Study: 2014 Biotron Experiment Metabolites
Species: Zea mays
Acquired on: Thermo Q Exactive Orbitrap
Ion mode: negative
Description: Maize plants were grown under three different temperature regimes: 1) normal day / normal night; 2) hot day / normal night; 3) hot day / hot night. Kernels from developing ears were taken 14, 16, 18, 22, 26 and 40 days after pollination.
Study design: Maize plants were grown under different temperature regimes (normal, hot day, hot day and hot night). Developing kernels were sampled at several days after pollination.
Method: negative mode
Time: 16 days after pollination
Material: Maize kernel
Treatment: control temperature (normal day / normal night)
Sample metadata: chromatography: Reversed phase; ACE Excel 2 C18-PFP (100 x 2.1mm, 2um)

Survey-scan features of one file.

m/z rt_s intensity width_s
555.0373 54 2.5e5 2
99.0083 54 2.1e5 4
783.2065 54 2.1e5 9
442.0169 54 1.8e5 6
159.0774 54 1.6e5 3
203.1035 54 1.5e5 5
829.2933 54 1.0e5 2
688.1729 54 4.1e5 17
461.0476 54 3.8e5 4
868.2341 54 2.1e5 4
496.1777 54 2.1e5 3
409.0954 54 2.1e5 5
98.0243 54 2.0e5 6
261.0726 54 1.0e5 3
535.1525 54 9.6e4 2
173.0930 54 9.2e4 2
359.1197 55 7.6e4 3
158.9782 55 7.3e4 1
95.0134 55 5.0e4 5
386.9483 55 4.9e4 3
783.0667 55 4.8e4 2
179.1187 55 4.2e4 3
285.0822 55 3.8e5 3
228.0639 55 2.4e5 6
298.1143 55 2.4e5 3
287.0984 55 2.3e5 3
300.1299 55 2.2e5 2
703.1000 55 2.2e5 3
112.0402 55 2.1e5 4
284.0986 55 2.1e5 3
117.0192 55 1.9e5 5
299.0982 55 1.8e5 3
539.0635 55 1.7e5 3
289.0333 55 1.7e5 6
103.0033 55 1.7e5 2
283.0673 55 1.5e5 1
286.1146 55 1.5e5 4
173.0089 55 1.4e5 2
797.2169 55 1.4e5 2
255.0720 55 1.3e5 4
229.0814 55 1.3e5 2
154.0621 55 1.3e5 3
329.1086 55 1.2e5 2
342.9836 55 1.1e5 2
301.1139 55 1.0e5 1
127.0037 55 7.5e4 8
529.1073 55 4.4e4 3
198.9361 55 4.3e4 5
178.9928 55 4.2e4 3
111.0310 55 4.1e4 2
75.0080 55 3.2e5 9
193.0715 55 3.2e5 4
293.0491 55 2.4e5 3
367.1041 55 2.1e5 2
328.1252 55 2.0e5 2
180.9308 55 1.9e5 3
371.1369 55 1.8e5 2
373.1351 55 1.7e5 5
245.0427 55 1.6e5 5
114.0196 55 1.5e5 3
463.0451 55 1.5e5 3
261.0264 55 1.5e5 3
230.0067 55 1.4e5 3
570.1807 55 1.4e5 3
151.0068 55 1.2e5 2
311.1090 55 9.3e4 2
239.0773 55 9.1e4 3
93.0074 55 8.0e4 2
226.9961 55 7.5e4 3
176.0562 55 4.8e4 2
369.1206 56 4.8e5 2
194.9464 56 4.0e5 4
229.0115 56 3.6e5 5
269.0879 56 3.1e5 3
325.1251 56 2.8e5 4
326.1093 56 2.5e5 3
174.9557 56 2.3e5 4
295.0648 56 2.0e5 2
327.1407 56 1.9e5 3
409.0746 56 1.8e5 3
819.1535 56 1.6e5 3
512.1015 56 1.5e5 3
166.0438 56 1.4e5 3
147.0430 56 1.4e5 2
196.0541 56 1.4e5 4
281.0877 56 1.3e5 3
80.9743 56 1.2e5 3
112.0039 56 9.9e4 3
391.0157 56 8.6e4 2
564.0643 56 8.6e4 1
180.9733 56 8.3e4 3
134.0471 56 7.8e4 3
462.0495 56 6.9e4 3
134.0344 56 6.6e4 4
246.0616 56 6.2e4 2
146.0923 56 4.5e4 2
144.0302 56 4.9e5 3
189.0040 56 4.2e5 3
667.1493 56 4.1e5 4
537.1484 56 3.6e5 3
